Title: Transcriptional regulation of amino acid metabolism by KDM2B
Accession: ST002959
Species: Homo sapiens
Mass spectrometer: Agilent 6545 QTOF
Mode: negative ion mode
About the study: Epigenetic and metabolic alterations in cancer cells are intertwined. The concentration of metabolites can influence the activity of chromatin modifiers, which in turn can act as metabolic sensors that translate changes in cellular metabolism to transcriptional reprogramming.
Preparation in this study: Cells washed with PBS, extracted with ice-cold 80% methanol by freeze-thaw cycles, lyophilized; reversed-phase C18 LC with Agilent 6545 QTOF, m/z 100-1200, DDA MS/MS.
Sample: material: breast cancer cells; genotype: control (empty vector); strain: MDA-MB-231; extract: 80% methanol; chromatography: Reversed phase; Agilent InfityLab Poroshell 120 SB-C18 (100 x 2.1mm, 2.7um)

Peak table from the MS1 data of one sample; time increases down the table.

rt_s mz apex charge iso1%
1118 363.072 7.4e4 - -
1118 170.986 7.2e4 - -
1118 110.974 6.9e4 - -
1118 252.967 6.7e4 - -
1118 160.009 6.6e4 - -
1118 344.064 4.5e4 - -
1119 339.200 3.1e5 1 20
1119 291.066 3.1e5 - -
1119 202.018 3.0e5 - -
1119 187.042 1.5e5 - -
1119 160.976 1.4e5 - -
1119 144.032 1.4e5 - -
1119 317.007 7.6e4 - -
1119 367.003 5.7e4 - -
1119 248.581 5.0e4 - -
1119 92.994 1.6e5 - -
1119 360.072 4.7e4 - -
1120 141.993 6.2e4 - -
1121 250.057 3.5e5 - -
1121 251.054 2.7e5 - -
1121 207.046 1.8e5 - -
1121 145.028 1.7e5 - -
1121 295.060 1.1e5 - -
1121 285.001 8.1e4 - -
1121 267.010 7.1e4 - -
1121 229.057 4.4e4 - -
1122 264.037 3.1e5 - -
1122 230.054 2.9e5 - -
1122 206.016 2.1e5 - -
1122 318.068 2.1e5 - -
1122 192.033 2.0e5 - -
1122 334.076 2.0e5 - -
1122 103.023 1.4e5 - -
1122 335.073 1.1e5 - -
1122 244.069 7.5e4 - -
1122 365.063 4.2e4 - -
1122 274.061 3.7e5 - -
1122 96.968 3.5e5 - -
1122 149.023 2.4e5 - -
1122 165.037 2.0e5 - -
1122 201.022 1.3e5 - -
1122 161.006 1.2e5 - -
1122 345.061 8.3e4 - -
1122 351.048 7.3e4 - -
1122 364.068 6.9e4 - -
1122 152.999 6.8e4 - -
1122 384.994 4.1e4 - -
1123 237.038 3.6e5 - -
1123 164.041 1.0e5 - -
1123 347.053 4.8e4 - -
1123 324.056 3.7e4 - -
1124 251.969 9.8e4 - -
1124 174.828 4.2e4 - -
1124 98.948 3.8e4 - -
1125 265.033 2.9e5 - -
1125 193.029 2.0e5 - -
1125 292.031 8.8e4 - -
1125 160.009 6.8e4 - -
1125 348.059 5.9e4 - -
1125 415.064 4.5e4 - -
1125 137.005 4.3e4 - -
1125 416.060 4.3e4 - -
1125 358.038 4.3e4 - -
1126 163.005 2.1e5 - -
1126 170.832 2.0e5 - -
1126 281.045 2.0e5 - -
1126 168.835 1.2e5 - -
1126 349.055 1.2e5 - -
1126 303.056 9.1e4 - -
1126 192.928 8.1e4 - -
1126 357.041 3.8e4 - -
1127 280.048 3.1e5 - -
1127 157.015 2.4e5 - -
1127 172.829 1.0e5 - -
1127 222.024 8.9e4 - -
1127 330.048 5.8e4 - -
1127 402.044 5.4e4 - -
1127 135.006 4.3e4 - -
1127 178.017 3.5e5 - -
1127 139.996 2.0e5 - -
1127 296.617 6.2e4 - -
1128 173.027 2.4e5 - -
1128 194.030 1.0e5 - -
1128 346.057 1.1e5 - -
1129 148.027 1.7e5 - -
1129 132.013 9.1e4 - -
1129 170.990 8.1e4 - -
1130 259.049 1.5e5 - -
1130 208.045 4.8e4 - -
1130 279.053 1.5e5 - -
1130 129.020 1.1e5 - -
1130 239.033 5.4e4 - -
1131 350.051 1.3e5 - -
1131 195.026 1.0e5 - -
1131 371.057 4.2e4 - -
1132 304.052 3.8e5 - -
1132 332.042 1.3e5 - -
1132 146.011 4.1e4 - -
1133 252.994 5.4e4 - -
1134 196.985 6.8e4 - -
1134 110.984 4.6e4 - -
1134 134.864 3.9e4 - -
1135 331.045 1.1e5 - -
1135 215.042 7.4e4 - -
1136 231.931 1.3e5 - -
1136 288.034 7.8e4 - -
1136 238.037 5.8e4 - -
1136 401.049 4.6e4 - -
1136 132.866 6.9e4 - -
1136 287.039 5.5e4 - -
1137 293.045 7.4e4 - -
1139 212.997 4.3e4 - -
1139 188.932 4.6e4 - -
1140 238.996 5.6e4 - -
1140 524.929 4.1e4 - -
1144 292.049 1.1e5 - -
1145 291.052 6.5e4 - -
1145 207.029 7.1e4 - -
1147 164.926 9.3e4 - -
1149 590.928 4.2e4 - -
1149 206.033 5.5e4 - -
1150 222.984 7.3e4 - -
1150 102.955 6.2e4 - -
1154 173.045 4.9e4 - -
1158 101.023 8.7e4 - -
1158 383.052 3.9e4 2 28
1159 426.022 1.2e5 - -
1159 221.946 8.8e4 - -
1159 138.984 5.0e4 - -
1160 176.935 8.0e4 - -
1161 382.551 1.2e5 - -
1164 403.555 3.8e4 - -
1165 158.977 9.2e4 - -
1165 188.022 4.4e4 - -
1168 189.018 5.6e4 - -
1168 442.018 5.6e4 - -
1169 178.977 5.5e4 - -
1169 202.037 4.0e4 - -
1170 235.022 7.3e4 - -
1170 249.038 6.5e4 - -
1171 402.994 6.1e4 - -
1176 234.025 8.4e4 - -
1176 233.030 4.0e4 - -
1178 206.972 3.7e4 - -
1179 209.028 4.5e4 - -
1180 567.915 1.1e5 - -
1182 604.905 4.4e4 - -
1184 98.954 1.4e5 - -
1185 163.041 1.1e5 - -
1191 521.984 7.0e4 - -
1192 165.020 1.5e5 - -
1192 289.058 9.5e4 - -
1192 194.035 1.9e5 - -
1192 176.024 1.4e5 - -
1194 196.034 3.7e4 - -
1195 189.018 3.7e4 - -
1197 193.016 6.5e4 - -
1201 103.039 5.1e4 - -
1205 505.988 3.1e5 - -
1205 170.941 4.3e4 - -
1206 197.939 4.4e4 - -
1207 506.991 3.7e4 - -
1211 190.001 5.7e4 - -
1211 135.009 4.3e4 - -
1217 228.885 4.9e4 - -
1221 174.008 6.4e4 - -
1223 221.851 1.4e5 - -
1223 231.879 7.4e4 - -
1223 230.882 3.8e4 - -
1225 102.947 9.9e4 - -
1225 185.874 5.4e4 - -
1225 189.931 5.3e4 - -
1225 136.908 9.2e4 - -
1225 188.932 8.3e4 - -
1225 336.858 3.8e4 - -
1226 182.896 5.9e4 - -
1227 191.932 3.7e4 - -
1228 229.882 9.4e4 - -
1231 174.008 6.5e4 - -
1233 123.945 7.4e4 - -
1233 188.932 7.3e4 - -
1235 180.899 1.9e5 - -
1235 178.023 3.8e4 - -
1239 189.931 6.9e4 - -
1239 192.928 1.4e5 - -
1240 194.924 5.7e4 - -
1241 174.044 7.1e4 - -
1244 221.902 1.3e5 - -
1245 211.873 5.1e4 - -
1246 231.931 2.0e5 - -
1246 174.044 6.6e4 - -
1249 170.940 4.0e4 - -
1260 174.008 6.6e4 - -
1261 174.044 6.7e4 - -
1261 233.930 3.9e4 - -
1283 174.044 7.3e4 - -
1300 173.025 3.7e4 - -
1309 173.045 3.7e4 - -
1314 163.041 5.1e4 - -
1330 165.020 7.1e4 - -
